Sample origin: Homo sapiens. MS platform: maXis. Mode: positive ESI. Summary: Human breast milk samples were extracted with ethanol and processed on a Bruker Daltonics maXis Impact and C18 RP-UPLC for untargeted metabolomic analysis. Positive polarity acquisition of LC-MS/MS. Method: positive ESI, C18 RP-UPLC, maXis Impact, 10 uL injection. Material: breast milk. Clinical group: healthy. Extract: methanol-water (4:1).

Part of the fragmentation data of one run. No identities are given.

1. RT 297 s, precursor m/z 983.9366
strong (>30%): 226.117 183.149 211.144 436.253 624.371
medium (5-30%): 354.176 323.170 198.124 511.291 129.103 598.303 200.139 946.531 327.169 110.071 729.416 309.156 339.206 169.133 572.330 440.253 697.374

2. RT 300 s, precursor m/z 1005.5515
strong (>30%): 226.118 183.148 211.144 323.170
medium (5-30%): 436.252 354.178 198.123 226.152 507.223 408.258 327.167 217.139 511.287 453.247 640.377 227.118 862.473 365.205 470.234 169.134 697.371 339.209

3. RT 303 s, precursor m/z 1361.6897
strong (>30%): 226.117 436.255
medium (5-30%): 367.229 268.165 511.287 323.172 211.143 1059.625 183.154 410.236 198.122 356.193 697.373 437.256 327.163 552.317 721.423 890.028 245.124 169.134 1143.639 339.203

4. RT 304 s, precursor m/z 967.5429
strong (>30%): 226.118 183.149 211.143
medium (5-30%): 436.252 198.125 354.179 323.171 624.366 115.088 228.131 233.127 197.125 169.132 309.155 598.293 511.288 227.117 217.132 268.168 110.069 487.275 129.105

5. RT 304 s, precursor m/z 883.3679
strong (>30%): 226.118 183.148
medium (5-30%): 211.143 341.181 323.170 436.255 198.123 640.376 507.223 129.102 115.086 753.442 227.118 511.286 598.299 217.132 624.369 339.202 327.167 309.155 533.308 212.142

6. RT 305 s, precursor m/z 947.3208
strong (>30%): 226.118 183.148 211.142
medium (5-30%): 198.125 354.179 323.170 453.248 436.253 227.121 339.205 226.152 245.126 136.075 578.305 217.132 408.256 184.152 511.289 341.184 86.098 115.085 327.163

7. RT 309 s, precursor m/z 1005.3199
strong (>30%): 226.118 198.122 211.143
medium (5-30%): 183.147 323.173 453.238 624.366 436.255 245.127 217.132 408.256 511.287 327.173 226.154 169.133 598.300 268.131 227.105 410.236 862.483 184.151 324.228

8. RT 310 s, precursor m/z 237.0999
strong (>30%): 237.100
medium (5-30%): 219.090 201.076 183.070 178.122 165.004
weak (<5%): 110.979 220.092 105.034 195.041 219.891 98.979 218.078 116.982 235.081 154.929

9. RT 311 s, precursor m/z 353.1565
strong (>30%): 353.157
medium (5-30%): 237.093 182.912 140.070 149.015 317.092 228.899 129.996 160.168
weak (<5%): 230.926

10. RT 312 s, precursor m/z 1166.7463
strong (>30%): 226.116 183.148 470.246 323.169 211.145 624.371 1143.650 511.291 436.257
medium (5-30%): 697.372 226.154 598.296 245.129 327.168 257.123 905.481 388.163 640.372 946.543 785.443 437.258 453.249

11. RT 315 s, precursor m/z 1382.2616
strong (>30%): 1363.731 410.236 1364.728 367.232 226.117 736.367 1284.692 465.211 473.241 1167.606 566.323 788.440 244.163
medium (5-30%): 453.241 1285.707 268.166 1171.628 169.098 183.149 584.304 682.866 682.364

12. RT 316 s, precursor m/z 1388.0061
strong (>30%): 1363.737 1364.731 226.118 460.226 367.230 584.802 183.149 584.315 268.163 736.376 244.165 1365.732 211.143 473.238 578.306 453.242 465.212
medium (5-30%): 480.316 410.239 1366.728 566.317 682.366

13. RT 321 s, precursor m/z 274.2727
strong (>30%): 274.272
medium (5-30%): 256.261 237.101 106.084
weak (<5%): 212.238 257.271 167.024 88.077 230.244 83.048 143.087 172.981 181.071 195.070 112.992 102.096 132.930 101.017 189.037 166.997 196.962 267.138

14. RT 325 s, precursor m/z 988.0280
strong (>30%): 226.117 183.148 211.147 640.880 245.131 323.172 226.150 624.370 640.382
medium (5-30%): 753.432 354.175 697.368 507.229 339.205 511.287 115.085 309.155 325.186 169.096 444.238 552.323 475.787

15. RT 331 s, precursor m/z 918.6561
strong (>30%): 226.118 354.176
medium (5-30%): 211.145 183.149 323.172 356.186 243.137 197.127 640.374 217.134 226.153 408.258 198.125 653.866 294.178 309.154 598.310 624.370 640.879 361.220 894.495 669.386

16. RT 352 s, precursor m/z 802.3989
strong (>30%): 337.273 220.036
medium (5-30%): 338.279 556.302
weak (<5%): 557.304 466.122 735.766 268.053 137.133 471.170 643.144 221.041 152.068 226.127 604.322 305.166 127.044 318.989 260.124 640.351 721.427 101.070

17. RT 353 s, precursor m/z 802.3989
strong (>30%): 337.274
medium (5-30%): 338.276 220.036 556.299 430.102 250.047 294.067
weak (<5%): 622.321 197.126 104.052 290.040 449.072 286.067 478.291 466.137 185.078 151.110 777.088 222.049 722.044 147.123 265.249

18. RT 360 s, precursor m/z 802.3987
strong (>30%): 337.273 556.302 538.293
medium (5-30%): 557.309 338.278 140.072 220.037 152.072 294.073 586.311 206.100 558.303 122.060 568.301 766.367 350.144 339.279 478.291
weak (<5%): 587.307 368.160 604.317 155.013

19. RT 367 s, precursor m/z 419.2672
strong (>30%): 265.132 247.121
medium (5-30%): 229.110 211.100 283.143 266.133 248.123
weak (<5%): 419.263 212.101

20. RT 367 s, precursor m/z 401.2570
strong (>30%): 265.132 247.121
medium (5-30%): 211.100 229.110 283.141 266.136 249.155
weak (<5%): 248.126

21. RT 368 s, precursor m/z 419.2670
strong (>30%): 265.131 247.121
medium (5-30%): 229.110 211.099 283.143 266.135 248.124
weak (<5%): 230.114 401.256 284.148

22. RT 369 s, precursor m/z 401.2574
strong (>30%): 265.131 247.120
medium (5-30%): 229.112 211.100 283.142 249.159 266.139 248.123
weak (<5%): 327.178

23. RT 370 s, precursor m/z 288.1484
strong (>30%): 265.131 247.122 229.110
medium (5-30%): 211.097 283.145 266.136 248.120 146.994 110.978
weak (<5%): 206.024 118.958 283.113 116.946 149.057 169.014 245.072 164.981 122.973 115.009 121.066 279.077 209.048

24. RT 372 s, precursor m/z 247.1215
strong (>30%): 247.123 229.114
medium (5-30%): 211.100 95.084 107.058 133.013 212.104 180.062 190.118 167.025 85.964 179.002 193.077 231.145 179.071

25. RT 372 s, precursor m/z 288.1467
strong (>30%): 265.131 247.120
medium (5-30%): 229.112 266.132 248.127 211.100 283.146 97.032 119.084 198.129 230.112 269.124 125.100 95.085 110.980 136.931 174.992 161.963 132.078 187.076 121.110 247.247

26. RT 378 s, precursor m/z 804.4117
strong (>30%): 339.288 558.318 559.325 340.290 152.071 220.038 540.312
medium (5-30%): 588.322 294.073 184.073 140.072 589.324 541.312 170.081 226.120 188.088 153.074 502.112 539.715 480.301 608.764 570.214

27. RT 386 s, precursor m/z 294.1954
strong (>30%): 275.151 167.023 149.011 239.128
medium (5-30%): 257.142 131.002 276.154 185.030 223.051 191.024 98.980 167.049 265.130 258.151 255.123 194.130
weak (<5%): 186.035 149.087 150.010 113.003 271.094 275.235

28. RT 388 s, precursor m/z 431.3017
strong (>30%): 223.048 275.151 349.189 331.178 149.013 167.022 131.001 294.195 203.111 293.161
medium (5-30%): 112.028 239.131 257.144 257.211 332.181 276.156 294.168 367.200 350.195 277.157 183.174 313.165

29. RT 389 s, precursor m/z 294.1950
strong (>30%): 275.154 167.020 131.000 239.128 257.145
medium (5-30%): 223.045 149.013 276.155 255.121 273.135 185.032 271.098 109.098 98.979 228.983 226.940 237.162 265.135 134.996 173.083 183.171 190.969

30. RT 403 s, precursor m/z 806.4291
strong (>30%): 341.304 560.334 561.339 342.312 542.324
medium (5-30%): 482.320 590.347 608.358 188.090 220.033 294.069 562.344 226.153 609.356 377.973 206.109 417.097 155.011 106.067 112.039 531.166 598.326

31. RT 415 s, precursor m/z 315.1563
strong (>30%): 275.152 257.142
medium (5-30%): 293.165 276.154 239.130 271.098 291.124 309.135 311.173 269.081 277.188
weak (<5%): 156.977 191.004 179.049 273.117 117.002 97.103 91.052 98.104 219.174 189.008 225.867

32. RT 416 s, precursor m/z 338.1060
strong (>30%): 275.149 271.098 291.124 309.136 293.160 257.143 255.101 273.116
medium (5-30%): 253.087 276.155 174.986 294.163 239.133 251.086 170.994 189.001 269.079 292.131 148.965 165.034 311.134 149.005

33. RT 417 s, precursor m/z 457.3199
strong (>30%): 275.152 293.163
medium (5-30%): 257.142 239.131 276.155 277.183 294.165
weak (<5%): 311.175 258.145

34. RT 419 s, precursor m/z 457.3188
strong (>30%): 275.152 293.163
medium (5-30%): 257.142 239.132 276.156 277.186
weak (<5%): 294.169 311.174 258.145

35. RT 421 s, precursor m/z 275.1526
strong (>30%): 275.153
medium (5-30%): 257.141 239.130 258.147
weak (<5%): 240.132 165.008 238.109 257.205 151.023 173.048 129.074 119.082 137.026 107.085 225.117 129.022 173.129 207.055 105.000 190.099 110.066 220.174

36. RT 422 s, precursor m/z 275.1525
strong (>30%): 275.152
medium (5-30%): 257.143 239.130
weak (<5%): 240.134 223.153 258.142 273.172 259.122 256.265 105.001 82.980 205.073 246.070 203.091 133.016 161.110 190.084 165.050 193.073 149.042 197.086 187.064

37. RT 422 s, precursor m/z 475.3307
strong (>30%): 275.152 293.163
medium (5-30%): 257.141 239.131 276.155 294.166
weak (<5%): 457.323 311.170 353.205 240.134 295.169

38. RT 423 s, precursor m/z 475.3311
strong (>30%): 275.153 293.163
medium (5-30%): 257.141 239.129 276.155 457.321 258.144
weak (<5%): 294.177 439.308 275.201 341.207 311.174 475.332

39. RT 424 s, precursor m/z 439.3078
strong (>30%): 275.152 293.162
medium (5-30%): 257.143 239.133 276.155
weak (<5%): 240.134 294.162 258.151 311.175 127.009 437.188

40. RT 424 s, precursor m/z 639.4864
strong (>30%): 275.153 293.162 341.204
medium (5-30%): 257.143 342.210 239.130 276.151 294.171 319.219
weak (<5%): 343.208 311.176 457.323 475.331 240.138 295.164 390.714 439.303 436.329 373.120 357.113 438.951 258.146

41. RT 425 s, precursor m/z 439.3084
strong (>30%): 275.152 293.162
medium (5-30%): 239.132 257.141 276.151 311.175 140.066 240.136 294.180
weak (<5%): 437.226 353.191 291.116 220.197 232.080 294.155 421.230 415.089 148.903 247.175 199.055 253.038 348.950

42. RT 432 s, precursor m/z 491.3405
strong (>30%): 301.167 283.157
medium (5-30%): 265.148 284.162 302.171
weak (<5%): 303.180 285.199

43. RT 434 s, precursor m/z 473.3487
strong (>30%): 303.184 223.047 359.210 322.225 377.219 217.127 112.029
medium (5-30%): 167.022 131.001 321.197 149.012 285.177 267.162 322.728 285.240 304.186 286.177 360.217 211.205 224.052 268.171 378.226

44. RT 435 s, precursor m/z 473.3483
strong (>30%): 303.184 223.048 359.209 377.221
medium (5-30%): 167.022 217.124 267.162 112.030 285.172 149.012 473.343 322.227 131.001 304.189 322.723 321.193 360.211 95.086
weak (<5%): 378.220 224.052 211.201 395.240

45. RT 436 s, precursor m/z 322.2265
strong (>30%): 303.185 167.022 149.010 223.050 285.175
medium (5-30%): 304.190 130.998 285.244 299.138 267.170 301.166 286.170 174.994 298.136 283.156 227.048 277.085 128.961 168.962 181.043 265.134 199.042

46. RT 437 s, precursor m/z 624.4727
strong (>30%): 622.029 325.234
medium (5-30%): 540.005 322.226
weak (<5%): 477.990 558.017 326.239 475.991 393.970 455.988 321.236 413.975

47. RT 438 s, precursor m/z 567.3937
strong (>30%): 303.183 301.170
medium (5-30%): 285.171 283.158 304.189 567.395 321.191 267.164 339.208 359.207 341.196 302.170 284.160 439.199 565.345
weak (<5%): 265.150 457.185 343.189 357.221 321.867 289.820 377.103

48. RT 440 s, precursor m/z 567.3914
strong (>30%): 303.183 301.170 285.169
medium (5-30%): 567.396 321.202 267.162 283.155 329.197 565.333 287.156 359.212 343.207 304.180 223.042 241.117 377.231 305.197
weak (<5%): 285.246 311.187 149.008 225.072 286.181

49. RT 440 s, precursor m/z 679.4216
strong (>30%): 303.183 375.252 359.214 184.073
medium (5-30%): 285.171 341.198 569.402 321.192 333.170 304.187 315.166 376.246 377.219 286.175 570.423 587.407 334.179 677.410 267.161 351.254 339.209 551.397

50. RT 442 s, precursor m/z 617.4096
strong (>30%): 315.164 333.173
medium (5-30%): 316.163 334.179 343.220
weak (<5%): 540.022 303.182 477.984 244.142 337.209 312.193 558.008 322.203 395.670 317.178 90.979 95.084 454.270 311.211 301.187 311.081 356.205

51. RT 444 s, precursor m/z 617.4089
strong (>30%): 315.173 558.018 303.175 333.171 540.018 334.186 153.988
medium (5-30%): 321.231 329.198 553.327 334.012 383.052 231.080 475.989 135.116 445.224 426.180 272.916 335.190 615.574 325.159 199.024

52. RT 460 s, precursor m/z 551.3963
strong (>30%): 337.204 374.255 197.119 319.196
medium (5-30%): 338.203 167.023 206.123 374.760 337.267 131.000 263.245 355.218 375.261 320.196 339.217 175.151 149.009 199.120 393.226 264.240 451.447 398.758

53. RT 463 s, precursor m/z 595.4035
strong (>30%): 335.189 317.179
medium (5-30%): 336.191 318.182
weak (<5%): 353.201 301.201 337.196

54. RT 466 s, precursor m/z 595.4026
strong (>30%): 335.189 317.178
medium (5-30%): 336.194 318.183
weak (<5%): 319.183 301.201 337.202 353.197

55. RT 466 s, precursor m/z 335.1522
strong (>30%): 317.177
medium (5-30%): 318.179 165.003 170.996 174.993 169.011 203.023 151.014 155.000 153.991 189.007 219.064 172.990 146.996 161.016 185.011 156.991 139.008 199.003 184.989 333.158 131.001

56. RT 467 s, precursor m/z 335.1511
strong (>30%): 317.179 165.001 157.015 318.182 140.984 131.000 185.015
medium (5-30%): 153.991 189.006 201.008 183.029 174.990 177.016 168.987 144.993 169.016 205.033 156.979 149.011 154.996 170.995 132.994

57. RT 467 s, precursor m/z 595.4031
strong (>30%): 335.190 317.179
medium (5-30%): 336.193 318.181
weak (<5%): 353.196 301.201

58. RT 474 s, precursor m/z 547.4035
strong (>30%): 311.189 329.199
medium (5-30%): 293.177 312.191 330.202 294.180
weak (<5%): 331.213

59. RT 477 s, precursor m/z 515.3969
strong (>30%): 350.257 331.214 223.049 387.240 313.207 350.763 167.022 231.144 405.252 332.222
medium (5-30%): 131.001 295.194 149.011 112.027 313.273 95.086 349.229 388.244 406.264 351.257 314.210 224.054

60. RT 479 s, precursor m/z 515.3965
strong (>30%): 331.215 350.257 223.048 387.241
medium (5-30%): 231.144 313.272 313.203 167.024 295.193 112.027 332.221 349.233 405.247 131.002 149.014 240.147 95.086 350.759 224.049 241.070 239.234 385.291

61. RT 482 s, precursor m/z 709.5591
strong (>30%): 353.266 379.282
medium (5-30%): 354.269 380.282 377.266
weak (<5%): 355.270 363.767 353.317

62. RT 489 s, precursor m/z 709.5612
strong (>30%): 379.281 353.267
medium (5-30%): 380.285 354.271
weak (<5%): 337.164 351.249 381.291

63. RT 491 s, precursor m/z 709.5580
strong (>30%): 379.281 353.265
medium (5-30%): 380.286
weak (<5%): 354.273 337.168 381.294 339.160 365.108 351.253 184.073
